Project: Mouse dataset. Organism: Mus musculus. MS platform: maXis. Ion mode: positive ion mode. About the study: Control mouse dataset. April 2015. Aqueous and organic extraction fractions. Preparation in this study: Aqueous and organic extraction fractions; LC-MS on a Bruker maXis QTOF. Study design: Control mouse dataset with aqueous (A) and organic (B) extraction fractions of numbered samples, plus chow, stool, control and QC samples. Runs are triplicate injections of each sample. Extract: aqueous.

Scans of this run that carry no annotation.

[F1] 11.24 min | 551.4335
(121.1026 46); (244.1526 45); (257.2462 371); (275.2551 77); (294.2302 105); (294.7340 65); (295.1944 792); (296.1982 93)
(299.1901 58); (303.2305 75); (313.2045 999); (314.2084 123); (314.2668 46); (315.2053 70); (331.2148 647); (332.2168 179)
(339.2112 112); (349.2295 48)

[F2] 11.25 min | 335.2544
(124.0907 68); (129.0635 62); (164.9943 106); (170.9992 80); (189.0108 70); (223.0996 63); (229.1117 83); (257.2481 143)
(295.1925 799); (296.1991 211); (313.1127 66); (313.2034 999); (314.2063 209); (319.1893 75); (331.2168 828); (331.2639 64)
(332.2128 229); (335.2577 154)

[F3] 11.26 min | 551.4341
(97.0990 86); (104.0750 52); (112.0281 55); (244.1459 87); (257.2492 202); (258.2514 96); (275.2540 58); (276.2181 57)
(295.1945 751); (296.1984 130); (303.2264 78); (313.2036 819); (314.2066 300); (331.2148 999); (332.2229 193); (333.2209 56)
(348.7417 50); (349.2237 75)

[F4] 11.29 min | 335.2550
(109.1009 54); (145.1263 48); (153.0193 85); (175.1203 46); (177.0243 46); (257.2473 92); (293.1789 57); (295.1946 760)
(295.2368 49); (296.1942 83); (313.2039 999); (314.2072 188); (319.1918 85); (331.1518 48); (331.2124 650); (332.2180 66)
(333.2281 64); (335.2538 141)

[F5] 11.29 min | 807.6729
(136.9213 91); (242.9708 92); (295.1923 687); (296.2000 140); (304.0739 92); (313.2037 999); (314.2059 122); (314.3733 98)
(331.1627 122); (331.2158 830); (332.2212 137); (370.2177 111); (479.3638 99); (493.2277 126); (551.4286 180); (552.4411 99)
(604.5679 129); (750.5019 92)

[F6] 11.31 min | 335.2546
(140.9952 83); (144.0279 69); (165.0173 80); (167.0085 87); (167.0368 120); (187.1734 71); (193.1221 70); (203.0568 74)
(257.2517 83); (275.2573 78); (295.1951 962); (296.1989 197); (313.2057 974); (314.2073 161); (319.1865 102); (331.2157 999)
(332.2173 91); (335.2554 207)

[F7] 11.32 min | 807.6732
(295.1940 667); (297.1955 130); (313.2041 999); (314.2173 277); (331.2134 573); (332.2132 230); (349.2276 137); (415.2118 153)
(419.1141 130); (463.7538 151); (486.2599 124); (530.2610 122); (532.7570 153); (551.4290 366); (569.4396 160); (603.5381 118)
(628.5366 204); (712.1466 115)

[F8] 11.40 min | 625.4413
(304.2082 54); (331.2210 54); (343.1897 70); (345.2057 82); (367.1896 59); (369.2095 72); (387.2141 65); (393.9722 93)
(413.9693 77); (414.9745 61); (455.9893 64); (477.9844 98); (540.0042 173); (541.0145 67); (558.0218 73); (558.9982 54)
(622.0300 999); (623.0325 507)

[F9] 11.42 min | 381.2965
(174.9913 190); (185.9925 108); (201.0340 132); (205.0838 148); (219.0946 145); (251.1308 108); (279.2119 161); (295.1923 956)
(296.1970 226); (312.1926 123); (313.2024 999); (314.2036 256); (331.2144 966); (332.2151 195); (332.2682 116); (341.2392 181)
(360.2464 468); (381.2992 180)

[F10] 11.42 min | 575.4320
(239.2297 95); (242.1121 90); (251.1255 95); (295.1902 116); (317.1769 123); (319.1936 963); (320.1947 243); (321.2086 296)
(333.2555 102); (335.2031 96); (337.2026 999); (338.2080 210); (339.2195 341); (340.2270 126); (343.2073 95); (357.2281 109)
(533.1152 100); (573.4114 166)

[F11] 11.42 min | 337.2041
(130.9995 164); (170.9962 268); (171.0242 124); (182.9992 153); (184.0380 127); (199.0311 120); (219.0368 126); (295.1958 829)
(296.1976 143); (297.2002 126); (313.2032 999); (314.2043 291); (319.1908 302); (321.2081 124); (331.2184 711); (332.2177 137)
(335.2611 142); (337.2017 415)

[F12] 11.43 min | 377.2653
(153.0229 250); (184.9861 234); (185.0128 266); (199.0241 142); (203.0184 160); (225.0450 144); (235.0816 254); (241.0867 176)
(295.1974 593); (296.1983 232); (313.2038 999); (314.2049 166); (321.2093 210); (331.2138 546); (332.2157 202); (333.1492 174)
(335.1607 316); (339.2138 164)

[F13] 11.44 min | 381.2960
(170.9952 328); (171.0301 259); (172.9968 253); (174.9887 359); (176.9840 273); (185.0104 510); (189.0060 339); (195.0642 255)
(199.0297 303); (295.1953 626); (313.2015 999); (319.1917 273); (321.2129 455); (331.2183 746); (332.2224 248); (339.2170 289)
(341.2328 234); (381.2942 575)

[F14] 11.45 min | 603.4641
(319.1933 144); (321.2091 694); (322.2120 160); (325.2102 44); (337.2042 209); (338.2064 59); (339.2201 999); (340.2233 282)
(357.2294 232); (358.2320 82)

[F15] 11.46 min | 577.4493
(147.1182 107); (272.1819 102); (278.2038 99); (284.0802 106); (313.2010 135); (315.8534 109); (319.1947 135); (321.2090 530)
(321.2526 102); (322.2091 154); (337.2102 144); (338.1985 109); (339.2197 999); (340.2205 141); (341.2326 99); (357.2312 141)
(379.2827 101); (577.4531 104)

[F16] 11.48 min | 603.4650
(319.1948 64); (321.2088 696); (322.2135 133); (337.2036 53); (339.2200 999); (340.2219 185); (357.2299 242); (358.2325 52)

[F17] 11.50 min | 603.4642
(321.2094 772); (322.2115 141); (339.2198 999); (340.2230 225); (357.2303 222); (358.2333 67)

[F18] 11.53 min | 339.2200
(105.0680 121); (110.9751 157); (115.9846 126); (123.0486 128); (128.9843 202); (152.9933 121); (158.9785 126); (174.9883 126)
(180.0477 126); (189.0046 160); (207.0522 135); (235.0967 169); (303.2967 131); (321.2079 999); (322.2101 223); (331.2144 173)
(337.2017 133); (339.2192 997)

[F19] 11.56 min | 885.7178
(319.1934 43); (321.2100 587); (322.2134 169); (337.2046 80); (339.2198 999); (340.2234 176); (341.2239 42); (357.2308 244)
(358.2294 67); (603.4619 90); (604.4661 59)

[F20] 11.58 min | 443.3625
(149.1343 82); (167.1424 81); (181.1551 87); (193.1220 78); (255.1270 82); (285.1614 86); (296.1372 83); (309.2177 78)
(321.2073 685); (322.2121 134); (323.2240 134); (337.2036 150); (339.2192 999); (340.2332 142); (343.2184 123); (357.2273 351)
(358.2335 118); (413.8867 83)

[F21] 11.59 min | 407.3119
(321.2090 773); (322.2112 152); (323.2366 45); (339.2191 999); (340.2225 220); (341.2221 43); (357.2278 284); (358.2324 46)

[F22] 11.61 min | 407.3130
(121.1048 42); (223.0937 49); (321.2102 810); (322.2122 217); (323.2084 42); (339.2203 999); (340.2248 264); (341.2279 62)
(357.2297 359); (358.2347 60); (407.3083 45)

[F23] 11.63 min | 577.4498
(95.0903 162); (129.8924 145); (153.1264 150); (157.0174 157); (284.9464 152); (293.1830 157); (295.1415 177); (297.0010 169)
(306.2398 167); (321.2101 588); (322.2159 269); (324.2402 145); (339.2198 999); (357.2307 498); (359.2379 162); (445.3018 145)
(515.9547 155); (526.3270 150)

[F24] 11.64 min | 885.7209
(249.2556 47); (283.0136 47); (319.1957 86); (321.2097 617); (322.2112 155); (337.2030 73); (338.1989 59); (339.2183 999)
(340.2258 233); (341.2259 49); (341.3075 76); (357.2287 280); (603.4631 156); (604.4671 72); (627.5303 154); (628.5352 66)

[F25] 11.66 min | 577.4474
(164.1492 107); (178.1701 102); (191.1771 109); (232.9626 95); (261.9567 107); (265.2461 100); (296.1373 123); (306.0865 98)
(321.2084 999); (324.2560 100); (331.2138 151); (337.1980 181); (339.0427 97); (339.2208 800); (341.9994 100); (357.2278 486)
(517.3751 102); (575.3127 100)

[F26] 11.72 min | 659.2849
(146.0628 127); (157.0622 121); (207.0713 125); (238.0687 139); (312.9333 129); (321.2019 177); (336.1747 311); (338.2039 125)
(339.2187 165); (347.2325 137); (353.2364 197); (362.1437 137); (365.2326 143); (375.2447 145); (383.2465 123); (446.4784 161)
(487.1467 135); (659.2898 999)

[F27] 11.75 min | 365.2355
(130.9992 213); (140.9915 111); (151.0083 121); (168.9947 141); (171.0284 233); (181.0488 116); (195.0695 136); (255.1213 142)
(256.1331 117); (319.1974 225); (321.2075 867); (322.2153 327); (327.2231 148); (339.2215 999); (340.2227 365); (341.2321 181)
(357.2357 246); (359.2632 174)

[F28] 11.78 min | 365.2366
(129.9923 82); (131.0004 121); (159.0013 80); (170.9956 141); (184.9813 130); (267.0255 79); (269.1392 89); (319.1866 164)
(320.1924 116); (321.2077 401); (322.2137 191); (323.2392 80); (337.2011 114); (339.2211 999); (340.2199 380); (347.2215 93)
(357.2346 260); (365.2366 101)

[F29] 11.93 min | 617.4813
(211.0462 189); (255.9772 192); (319.1935 363); (321.2101 793); (322.2087 244); (327.2286 308); (332.1700 189); (339.2195 999)
(340.2223 389); (343.0966 189); (345.7263 209); (353.2387 282); (357.2263 203); (395.9741 276); (397.9287 209); (413.9862 224)
(477.9874 441); (540.0051 404)

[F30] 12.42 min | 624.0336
(393.9702 41); (477.9856 43); (540.0047 122); (558.0176 72); (622.0291 999)

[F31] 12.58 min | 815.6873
(107.9993 99); (124.9992 87); (131.0061 95); (155.0037 83); (184.0730 999); (185.0780 139); (289.0122 86); (361.0461 104)
(393.2223 86); (495.6612 90); (630.5344 102); (633.7010 93); (707.1837 87); (716.3640 86); (717.6003 96); (765.9328 85)
(776.1287 85); (812.5977 86)

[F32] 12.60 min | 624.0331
(393.9691 47); (540.0048 189); (558.0137 57); (622.0284 999)

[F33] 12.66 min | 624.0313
(351.9554 43); (477.9891 72); (540.0085 170); (558.0148 52); (622.0286 999)

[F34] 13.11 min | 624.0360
(413.9781 43); (477.9907 71); (540.0063 168); (558.0167 43); (622.0289 999)

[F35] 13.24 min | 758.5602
(124.9974 62); (184.0731 999); (185.0824 81); (219.0013 40); (464.7997 42); (571.6613 45); (665.6876 47); (733.9991 41)
(756.4836 118); (756.5374 58); (756.9940 82); (758.5563 91)

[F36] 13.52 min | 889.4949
(148.9147 120); (158.9635 134); (184.0744 117); (206.7716 113); (269.2379 120); (283.0222 279); (341.3086 290); (385.2704 258)
(386.2718 147); (407.2484 134); (432.7706 113); (505.2349 999); (506.2364 540); (627.5305 154); (629.5403 147); (724.4995 122)
(816.0960 130); (889.5007 203)

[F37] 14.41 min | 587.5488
(146.9082 95); (184.0730 120); (190.9046 90); (207.9667 121); (235.8755 69); (251.0808 82); (275.1547 77); (284.8197 118)
(328.0729 82); (541.4045 75); (544.4094 112); (558.0251 97); (560.0014 71); (564.9905 95); (573.4377 77); (585.3467 101)
(585.5104 99); (587.5470 999)

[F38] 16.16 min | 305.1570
(105.0395 81); (126.9738 64); (136.0586 61); (152.0471 85); (169.9855 85); (170.0273 66); (186.0956 97); (192.9256 80)
(200.1433 112); (213.2406 80); (215.8850 73); (216.0251 88); (230.8833 71); (235.9000 66); (236.8945 73); (244.8697 100)
(251.9208 63); (305.1585 999)

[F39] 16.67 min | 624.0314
(477.9882 46); (540.0048 101); (558.0132 47); (622.0291 999)

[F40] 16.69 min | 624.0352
(477.9885 87); (540.0057 134); (558.0151 77); (622.0276 999)

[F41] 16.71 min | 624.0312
(477.9893 53); (540.0048 133); (558.0158 59); (622.0284 999)

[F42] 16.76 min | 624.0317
(477.9884 49); (540.0061 160); (558.0148 45); (622.0285 999)

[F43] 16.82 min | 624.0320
(477.9875 52); (540.0035 104); (558.0171 47); (622.0292 999)

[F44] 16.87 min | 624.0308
(477.9874 65); (540.0062 125); (622.0291 999)

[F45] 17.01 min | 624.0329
(477.9879 57); (540.0054 184); (558.0148 56); (622.0279 999); (624.0283 41)
